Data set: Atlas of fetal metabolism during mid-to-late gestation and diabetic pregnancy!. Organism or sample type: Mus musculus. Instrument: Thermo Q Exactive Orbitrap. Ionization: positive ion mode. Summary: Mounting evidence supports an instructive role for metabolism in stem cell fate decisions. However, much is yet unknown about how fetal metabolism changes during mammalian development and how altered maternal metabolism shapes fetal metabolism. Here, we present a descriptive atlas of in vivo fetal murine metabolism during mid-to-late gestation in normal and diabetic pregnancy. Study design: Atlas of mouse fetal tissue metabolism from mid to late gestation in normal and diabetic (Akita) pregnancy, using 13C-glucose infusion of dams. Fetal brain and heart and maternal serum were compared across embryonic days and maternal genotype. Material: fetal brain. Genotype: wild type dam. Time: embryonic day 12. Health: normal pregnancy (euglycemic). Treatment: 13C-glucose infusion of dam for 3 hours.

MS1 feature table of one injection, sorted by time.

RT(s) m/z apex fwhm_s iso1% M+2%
380 353.154 4.4e4 25 - -
380 175.045 4.2e4 16 - -
380 276.143 3.9e4 16 - -
380 237.195 3.4e4 127 - -
380 188.128 3.3e4 51 - -
380 130.159 3.0e4 22 - -
380 206.101 2.6e4 35 - -
383 596.214 1.8e5 22 37 -
383 199.036 1.7e5 22 - -
383 269.038 1.2e5 22 - -
383 144.101 9.0e4 26 - -
383 160.144 8.1e4 29 - -
383 102.091 6.5e4 41 - -
383 230.042 5.6e4 23 - -
383 221.018 4.3e4 19 - -
383 471.160 3.3e4 26 - -
383 408.142 3.2e4 29 - -
386 262.128 7.9e4 20 - -
386 480.126 3.7e4 19 - -
386 276.047 3.3e4 26 - -
386 151.096 2.5e4 42 - -
389 260.073 2.3e5 29 - -
389 183.043 1.0e5 29 - -
389 228.053 7.9e4 19 - -
389 350.120 7.1e4 29 - -
389 236.149 5.7e4 26 - -
389 342.201 5.5e4 23 - -
389 112.076 4.5e4 23 - -
389 334.138 4.1e4 23 - -
389 274.102 3.0e4 16 - -
389 254.068 2.9e4 13 - -
389 179.063 2.7e4 35 - -
389 533.192 2.6e4 13 - -
389 276.155 2.2e4 16 - -
389 104.059 2.1e4 26 - -
393 203.074 2.3e5 20 - -
393 132.065 2.2e5 10 - -
393 180.086 1.9e5 29 - -
393 238.091 1.8e5 23 - -
393 204.077 1.7e5 20 23 -
393 168.076 1.3e5 20 - -
393 203.052 1.2e5 26 - -
393 344.088 1.1e5 26 - -
393 259.091 9.5e4 23 - -
393 330.128 5.3e4 16 - -
393 718.019 5.2e4 13 - -
393 248.112 4.8e4 16 - -
393 341.154 4.1e4 20 - -
393 204.086 4.0e4 38 - -
393 413.096 3.3e4 16 - -
393 196.080 3.2e4 35 - -
393 452.320 2.9e4 35 - -
393 156.102 2.7e4 19 - -
393 218.102 2.3e4 22 - -
393 208.190 1.9e4 35 - -
393 213.123 1.7e4 19 - -
396 711.067 2.5e5 13 - -
396 715.061 2.3e5 13 - -
396 717.059 1.5e5 13 - -
396 256.165 1.1e5 51 - -
396 709.070 1.1e5 13 - -
396 198.096 7.5e4 16 - -
396 240.141 6.3e4 51 - -
396 719.055 6.3e4 13 - -
396 212.116 6.0e4 26 - -
396 313.174 5.9e4 133 - -
396 192.050 5.9e4 32 - -
396 212.053 5.6e4 13 - -
396 716.022 4.7e4 13 - -
396 100.076 4.4e4 45 - -
396 230.121 4.4e4 42 - -
396 228.122 4.1e4 42 - -
396 257.148 4.1e4 127 - -
396 360.139 3.9e4 22 - -
396 190.082 3.4e4 16 - -
396 225.071 3.3e4 32 - -
396 401.175 3.3e4 22 - -
396 272.133 3.2e4 16 - -
396 244.117 3.0e4 29 - -
396 189.106 2.9e4 16 - -
396 191.110 2.7e4 29 - -
396 289.048 2.5e4 16 - -
396 186.106 2.5e4 25 - -
396 186.148 1.8e4 29 - -
399 282.117 2.5e5 22 33 15
399 253.110 1.9e5 19 - -
399 255.117 1.9e5 22 - -
399 254.114 1.3e5 19 - -
399 183.086 1.3e5 19 - -
399 266.029 1.2e5 19 - -
399 384.148 9.5e4 29 - -
399 212.075 7.5e4 22 - -
399 574.092 5.9e4 22 28 -
399 332.074 5.3e4 29 - -
399 288.011 5.2e4 19 - -
399 257.123 5.0e4 19 - -
399 200.112 4.3e4 16 - -
399 261.137 3.9e4 19 - -
399 277.088 3.7e4 29 - -
399 170.117 3.1e4 38 - -
399 180.159 3.0e4 38 - -
399 487.211 3.0e4 26 - -
399 286.114 2.9e4 19 - -
399 142.086 2.9e4 60 - -
399 285.127 2.9e4 19 - -
399 246.133 2.9e4 48 - -
399 292.101 2.9e4 22 - -
399 207.107 2.9e4 13 - -
399 171.137 2.5e4 28 - -
399 220.117 2.4e4 19 - -
399 173.080 2.2e4 25 - -
399 220.063 2.0e4 22 - -
399 166.097 2.0e4 35 - -
399 182.032 1.8e4 22 - -
402 274.089 1.9e5 19 - -
402 204.097 1.7e5 26 13 -
402 212.105 1.6e5 28 - -
402 219.097 1.4e5 29 - -
402 212.058 1.4e5 54 - -
402 212.125 1.0e5 32 - -
402 120.050 9.4e4 19 - -
402 288.137 8.5e4 22 - -
402 212.108 6.9e4 25 - -
402 277.099 6.8e4 19 28 -
402 280.109 6.3e4 19 - -
402 275.092 6.3e4 19 - -
402 256.120 6.3e4 19 - -
402 212.072 5.2e4 25 - -
402 276.095 5.0e4 19 - -
402 178.071 4.1e4 22 - -
402 158.081 3.7e4 35 - -
402 221.104 3.3e4 22 - -
402 375.116 3.2e4 13 - -
402 499.098 3.0e4 16 - -
402 477.117 2.9e4 13 - -
402 168.068 2.8e4 35 - -
402 173.092 2.8e4 35 - -
402 259.130 2.6e4 13 - -
402 135.066 2.3e4 35 - -
402 310.119 2.2e4 22 - -
402 206.129 2.0e4 19 - -
402 236.112 1.7e4 16 - -
406 406.130 2.2e5 19 15 -
406 194.065 1.3e5 22 - -
406 164.029 1.1e5 19 - -
406 304.099 9.5e4 22 30 -
406 363.105 8.9e4 16 - -
406 176.128 8.8e4 22 - -
406 211.088 6.3e4 22 - -
406 234.096 6.1e4 28 - -
406 310.112 5.8e4 22 - -
406 385.087 5.7e4 13 - -
406 440.204 4.1e4 67 - -
406 314.083 4.0e4 16 - -
406 260.171 4.0e4 22 - -
406 220.100 3.9e4 22 - -
406 174.076 3.1e4 19 - -
406 120.056 3.0e4 19 - -
406 380.190 2.9e4 38 - -
406 304.149 2.7e4 13 - -
406 187.107 2.6e4 19 - -
406 345.167 2.4e4 16 - -
406 186.123 2.4e4 22 - -
406 221.042 2.3e4 16 - -
406 359.183 2.2e4 13 - -
406 758.566 2.2e4 26 - -
406 237.106 2.1e4 19 - -
406 235.100 1.8e4 16 - -
406 439.209 1.4e4 13 - -
409 142.047 1.6e5 16 - -
409 312.115 1.5e5 16 - -
409 216.047 1.2e5 16 - -
409 358.196 1.2e5 19 14 -
409 176.091 1.1e5 22 - -
409 193.094 1.1e5 29 - -
409 231.097 9.3e4 32 - -
409 205.118 8.0e4 22 - -
409 233.062 5.7e4 38 - -
409 209.068 5.5e4 29 - -
409 503.206 5.4e4 19 - -
409 236.072 5.2e4 44 - -
409 198.042 4.6e4 19 - -
409 195.087 4.6e4 130 - -
409 216.086 4.4e4 25 - -
409 313.123 3.4e4 13 - -
409 422.104 3.2e4 19 - -
409 265.102 3.1e4 19 - -
409 181.033 2.9e4 13 - -
409 346.123 2.6e4 16 - -
409 501.221 2.5e4 13 - -
409 441.153 2.4e4 16 - -
409 155.042 2.3e4 13 - -
409 251.054 2.1e4 22 - -
409 290.153 2.0e4 16 - -
409 184.036 1.9e4 13 - -
409 253.078 1.9e4 13 - -
409 290.063 1.9e4 16 - -
409 208.078 1.6e4 16 - -
412 219.047 2.0e5 16 - -
412 212.129 1.6e5 51 - -
